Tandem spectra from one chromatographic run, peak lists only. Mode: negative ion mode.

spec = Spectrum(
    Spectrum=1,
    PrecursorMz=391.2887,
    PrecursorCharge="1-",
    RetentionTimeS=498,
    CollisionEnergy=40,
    mz=[59.0125],
    relInt=[100]
)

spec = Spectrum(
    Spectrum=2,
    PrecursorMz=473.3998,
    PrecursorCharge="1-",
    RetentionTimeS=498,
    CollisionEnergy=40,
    mz=[61.9871,201.1413,301.7988,367.7525,429.5009,473.3996],
    relInt=[18,10,20,14,9,100]
)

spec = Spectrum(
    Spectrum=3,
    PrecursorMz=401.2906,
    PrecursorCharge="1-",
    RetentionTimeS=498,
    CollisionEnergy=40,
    mz=[71.0209,79.1026,113.8556,245.0692,301.8005],
    relInt=[67,66,100,64,93]
)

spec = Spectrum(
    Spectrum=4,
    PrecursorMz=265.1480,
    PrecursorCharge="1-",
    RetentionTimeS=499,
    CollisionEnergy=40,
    mz=[96.9589,117.9190,261.2605,265.1476],
    relInt=[100,5,6,92]
)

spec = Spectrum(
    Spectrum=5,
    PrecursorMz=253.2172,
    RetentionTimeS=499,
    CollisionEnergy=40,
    mz=[164.8271,253.2172],
    relInt=[1,100]
)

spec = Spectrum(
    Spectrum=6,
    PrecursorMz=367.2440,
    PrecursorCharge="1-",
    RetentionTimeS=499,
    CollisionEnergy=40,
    mz=[54.1531,66.4702,67.0594,90.7047,164.6914,183.6047,301.7993],
    relInt=[62,51,53,56,58,59,100]
)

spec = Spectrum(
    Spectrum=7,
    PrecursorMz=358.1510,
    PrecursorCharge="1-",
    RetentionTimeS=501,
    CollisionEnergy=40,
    mz=[59.0127,184.0430,234.7353,301.7762,317.8695],
    relInt=[100,48,38,53,38]
)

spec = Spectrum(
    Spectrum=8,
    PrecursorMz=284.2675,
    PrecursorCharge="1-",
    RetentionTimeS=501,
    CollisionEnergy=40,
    mz=[60.3695,84.3215,111.6226,120.4363,154.7743,180.5336,284.2680],
    relInt=[7,6,6,6,6,6,100]
)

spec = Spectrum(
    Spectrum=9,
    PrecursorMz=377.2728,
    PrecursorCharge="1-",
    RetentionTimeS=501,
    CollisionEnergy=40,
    mz=[82.8948,231.2663,251.0656,301.7933],
    relInt=[28,30,30,100]
)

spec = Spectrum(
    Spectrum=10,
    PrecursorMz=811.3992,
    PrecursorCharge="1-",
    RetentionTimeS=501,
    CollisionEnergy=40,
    mz=[61.9870,69.0137,95.0918,204.1790,301.7979,490.2668,533.9419,606.4858],
    relInt=[100,16,18,15,27,16,19,18]
)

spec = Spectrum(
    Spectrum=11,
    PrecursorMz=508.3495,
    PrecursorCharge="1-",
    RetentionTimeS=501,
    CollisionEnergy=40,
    mz=[60.9789,61.9871,67.9450,86.9338,90.9704,190.8977,250.9867,265.9025,301.7878,392.1547,449.3965],
    relInt=[23,100,17,21,20,19,23,24,37,22,24]
)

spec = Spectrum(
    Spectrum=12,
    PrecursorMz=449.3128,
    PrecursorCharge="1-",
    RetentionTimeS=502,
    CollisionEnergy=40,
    mz=[50.6917,86.0265,165.2176,183.7531,301.7896,302.7371],
    relInt=[41,54,42,50,100,51]
)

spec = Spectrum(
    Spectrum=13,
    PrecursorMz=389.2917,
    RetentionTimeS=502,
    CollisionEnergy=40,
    mz=[59.0127,68.4096,74.3011,78.5733,104.5828,119.6599,122.3517,159.7484,222.6855,301.7950],
    relInt=[100,26,27,30,33,26,33,24,27,49]
)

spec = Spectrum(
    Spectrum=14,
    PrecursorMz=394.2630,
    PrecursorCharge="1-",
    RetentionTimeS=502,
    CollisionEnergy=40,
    mz=[59.0127,61.9871,157.8669,301.7896,310.1361],
    relInt=[37,100,17,33,17]
)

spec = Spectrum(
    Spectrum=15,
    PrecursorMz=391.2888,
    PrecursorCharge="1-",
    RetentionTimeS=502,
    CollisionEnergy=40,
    mz=[59.0125],
    relInt=[100]
)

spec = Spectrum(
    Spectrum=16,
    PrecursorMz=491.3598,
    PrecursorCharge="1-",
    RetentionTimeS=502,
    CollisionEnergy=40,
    mz=[72.5329,87.8149,155.7957,211.9215,297.7097,301.7920],
    relInt=[65,60,75,63,62,100]
)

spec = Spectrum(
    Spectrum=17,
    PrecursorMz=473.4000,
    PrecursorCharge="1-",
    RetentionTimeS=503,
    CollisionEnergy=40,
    mz=[50.0577,61.9871,179.0220,296.9370,301.7914,303.7811,382.0044,450.4760,473.3990],
    relInt=[7,12,11,7,18,7,8,8,100]
)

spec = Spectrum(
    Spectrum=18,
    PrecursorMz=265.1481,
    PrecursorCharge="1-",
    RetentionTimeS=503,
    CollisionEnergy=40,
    mz=[60.9596,96.9590,230.9855,265.1477],
    relInt=[5,100,5,96]
)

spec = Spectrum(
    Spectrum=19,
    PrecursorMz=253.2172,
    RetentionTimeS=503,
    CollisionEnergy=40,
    mz=[192.0460,253.2171],
    relInt=[1,100]
)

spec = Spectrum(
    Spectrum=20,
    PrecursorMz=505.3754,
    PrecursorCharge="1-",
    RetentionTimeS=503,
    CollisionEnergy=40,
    mz=[59.0125,102.0723,112.9035,296.2746,301.7827,450.0782],
    relInt=[100,6,7,6,23,6]
)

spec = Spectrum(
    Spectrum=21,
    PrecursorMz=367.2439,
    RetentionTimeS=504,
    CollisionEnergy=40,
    mz=[55.4097,75.3045,95.8489,97.4009,110.1912,132.2713,190.4687,238.6171,301.7771],
    relInt=[43,44,45,38,44,41,44,43,100]
)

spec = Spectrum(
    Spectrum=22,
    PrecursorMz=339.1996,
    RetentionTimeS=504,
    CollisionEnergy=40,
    mz=[104.1206,150.0015,172.2223,183.0112,277.1523,299.7312,301.7984,324.0154,339.1999],
    relInt=[5,7,5,50,5,5,26,6,100]
)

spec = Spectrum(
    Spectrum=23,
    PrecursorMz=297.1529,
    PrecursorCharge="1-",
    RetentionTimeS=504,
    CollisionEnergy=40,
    mz=[61.0122,128.1314,156.8284,169.1432,183.0110,297.1526],
    relInt=[6,6,7,7,43,100]
)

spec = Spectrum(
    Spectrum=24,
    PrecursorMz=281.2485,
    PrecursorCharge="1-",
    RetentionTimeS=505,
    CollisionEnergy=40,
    mz=[281.2484],
    relInt=[100]
)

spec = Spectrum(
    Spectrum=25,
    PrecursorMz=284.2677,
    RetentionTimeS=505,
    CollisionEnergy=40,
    mz=[57.0589,62.0133,69.9243,87.9945,284.2675],
    relInt=[4,5,5,4,100]
)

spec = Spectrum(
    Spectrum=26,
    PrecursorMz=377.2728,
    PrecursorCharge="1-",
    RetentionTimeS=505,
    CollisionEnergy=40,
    mz=[82.3409,97.0449,189.3762,301.7991],
    relInt=[46,52,52,100]
)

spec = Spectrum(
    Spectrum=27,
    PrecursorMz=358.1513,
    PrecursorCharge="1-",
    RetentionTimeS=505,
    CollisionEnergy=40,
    mz=[59.0128,69.9820,125.0210,184.0427,273.1758,301.8021],
    relInt=[100,29,29,48,30,46]
)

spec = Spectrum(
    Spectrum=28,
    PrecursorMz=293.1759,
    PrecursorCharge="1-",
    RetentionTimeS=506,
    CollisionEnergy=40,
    mz=[71.0126,96.9589,136.0886,185.8639,192.1154,193.1585,220.1464,221.1540,236.1048,249.1860,293.1777],
    relInt=[8,32,20,7,19,47,43,100,69,20,62]
)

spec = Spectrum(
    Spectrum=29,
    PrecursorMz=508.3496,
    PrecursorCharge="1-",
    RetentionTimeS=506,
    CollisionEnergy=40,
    mz=[51.9140,61.9871,149.0822,283.1772,301.8055,429.3800,472.0334],
    relInt=[18,100,18,18,24,21,19]
)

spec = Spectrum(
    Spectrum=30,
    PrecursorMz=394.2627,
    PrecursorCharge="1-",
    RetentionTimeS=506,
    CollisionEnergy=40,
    mz=[59.0126,61.9870,86.9487,89.8987,91.8713,301.7882],
    relInt=[19,100,15,17,16,39]
)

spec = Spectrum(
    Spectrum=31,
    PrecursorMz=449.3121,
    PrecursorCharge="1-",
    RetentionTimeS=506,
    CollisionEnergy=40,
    mz=[61.9867,107.9645,121.9633,167.8395,207.2422,217.0023,280.9709,301.7834],
    relInt=[61,60,56,66,60,79,61,100]
)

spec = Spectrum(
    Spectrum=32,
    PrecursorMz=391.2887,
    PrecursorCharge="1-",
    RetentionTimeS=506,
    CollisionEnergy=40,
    mz=[59.0125],
    relInt=[100]
)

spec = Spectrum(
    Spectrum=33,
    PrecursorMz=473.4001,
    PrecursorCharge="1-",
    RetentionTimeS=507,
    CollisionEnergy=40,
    mz=[61.9874,111.0190,301.7780,473.3972],
    relInt=[11,8,18,100]
)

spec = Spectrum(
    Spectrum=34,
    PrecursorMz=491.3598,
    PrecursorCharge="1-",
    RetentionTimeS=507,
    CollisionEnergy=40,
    mz=[98.0124,156.8259,301.7699,301.8117,435.9229],
    relInt=[30,40,86,100,50]
)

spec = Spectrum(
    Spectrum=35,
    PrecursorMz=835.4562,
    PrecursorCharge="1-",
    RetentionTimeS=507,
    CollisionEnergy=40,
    mz=[61.9871,75.0224,112.9472,269.0391,291.2122,301.7866,357.9518,407.3448,623.8040,739.0265,763.7581,790.4925],
    relInt=[100,11,11,11,13,28,9,11,10,12,12,13]
)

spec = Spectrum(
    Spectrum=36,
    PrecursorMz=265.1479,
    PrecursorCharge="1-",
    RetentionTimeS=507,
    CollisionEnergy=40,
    mz=[78.0363,96.9589,104.1000,265.1481],
    relInt=[6,98,5,100]
)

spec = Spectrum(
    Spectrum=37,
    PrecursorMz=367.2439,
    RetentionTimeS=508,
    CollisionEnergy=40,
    mz=[215.1529,241.8992,276.0720,293.2852,301.7923],
    relInt=[39,47,43,47,100]
)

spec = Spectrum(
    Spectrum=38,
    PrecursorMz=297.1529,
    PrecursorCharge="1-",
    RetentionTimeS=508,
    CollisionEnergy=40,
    mz=[183.0112,230.1438,235.2415,297.1528],
    relInt=[44,6,6,100]
)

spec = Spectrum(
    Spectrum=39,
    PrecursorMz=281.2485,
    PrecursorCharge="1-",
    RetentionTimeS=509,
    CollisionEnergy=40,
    mz=[281.1531,281.2485,281.3230],
    relInt=[1,100,1]
)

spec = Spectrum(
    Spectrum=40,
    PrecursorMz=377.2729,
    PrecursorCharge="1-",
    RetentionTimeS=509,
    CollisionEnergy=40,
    mz=[109.9316,124.9547,184.2267,218.7748,264.9521,301.7559,301.7997,314.9629,358.0742],
    relInt=[47,52,52,48,50,50,100,54,59]
)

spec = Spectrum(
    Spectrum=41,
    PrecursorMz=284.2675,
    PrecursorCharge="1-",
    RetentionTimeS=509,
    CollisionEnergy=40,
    mz=[174.8453,204.2626,226.9807,241.0620,284.2674],
    relInt=[5,5,5,5,100]
)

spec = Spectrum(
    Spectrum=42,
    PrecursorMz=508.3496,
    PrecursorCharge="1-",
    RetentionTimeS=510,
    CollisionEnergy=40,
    mz=[54.4085,58.2811,58.5484,61.9869,72.7965,301.7945,360.5886],
    relInt=[18,17,17,100,19,22,23]
)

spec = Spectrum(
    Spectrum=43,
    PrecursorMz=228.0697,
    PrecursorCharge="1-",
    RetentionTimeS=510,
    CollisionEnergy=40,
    mz=[53.0715,92.0497,140.0820,141.0008,156.0113,228.0692],
    relInt=[8,19,10,28,97,100]
)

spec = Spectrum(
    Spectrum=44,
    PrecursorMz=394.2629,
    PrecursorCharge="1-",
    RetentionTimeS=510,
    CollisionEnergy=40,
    mz=[61.9869,136.8220,198.0693,301.8012,314.7617,317.8793],
    relInt=[100,14,15,33,16,17]
)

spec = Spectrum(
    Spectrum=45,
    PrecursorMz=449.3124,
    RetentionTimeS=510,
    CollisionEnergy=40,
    mz=[50.9045,127.1463,253.7780,255.0217,301.7994],
    relInt=[63,62,63,80,100]
)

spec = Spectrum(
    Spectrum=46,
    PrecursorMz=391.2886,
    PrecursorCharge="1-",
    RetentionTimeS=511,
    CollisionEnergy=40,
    mz=[59.0125],
    relInt=[100]
)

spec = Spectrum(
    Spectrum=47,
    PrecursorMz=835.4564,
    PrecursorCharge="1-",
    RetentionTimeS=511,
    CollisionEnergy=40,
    mz=[61.9870,97.0047,137.0907,176.1493,199.8908,301.7993,456.6855],
    relInt=[100,11,10,11,11,31,12]
)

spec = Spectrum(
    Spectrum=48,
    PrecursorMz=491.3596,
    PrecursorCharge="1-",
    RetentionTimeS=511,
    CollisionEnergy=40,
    mz=[61.9381,65.0615,171.8920,295.2580,301.8043,316.0272],
    relInt=[59,54,68,67,100,62]
)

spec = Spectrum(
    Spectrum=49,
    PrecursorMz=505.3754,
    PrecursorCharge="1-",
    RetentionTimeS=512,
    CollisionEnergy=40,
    mz=[50.0004,59.0126,65.0033,107.0471,301.7958,347.4182],
    relInt=[7,100,7,7,16,6]
)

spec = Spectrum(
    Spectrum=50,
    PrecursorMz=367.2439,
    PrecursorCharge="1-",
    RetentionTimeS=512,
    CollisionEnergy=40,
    mz=[56.9730,146.0030,176.0533,181.0059,202.9839,250.0364,279.7917,301.8015],
    relInt=[71,74,79,63,75,72,66,100]
)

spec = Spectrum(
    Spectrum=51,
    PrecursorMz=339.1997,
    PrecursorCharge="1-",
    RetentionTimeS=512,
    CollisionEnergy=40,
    mz=[78.9165,183.0113,217.1733,297.7912,301.7855,339.1996],
    relInt=[6,47,7,6,15,100]
)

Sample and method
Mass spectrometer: Thermo Q Exactive HF hybrid Orbitrap
Study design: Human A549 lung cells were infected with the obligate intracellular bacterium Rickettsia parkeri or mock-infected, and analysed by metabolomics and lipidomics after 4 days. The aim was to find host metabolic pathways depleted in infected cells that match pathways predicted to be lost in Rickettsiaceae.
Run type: blank
Title: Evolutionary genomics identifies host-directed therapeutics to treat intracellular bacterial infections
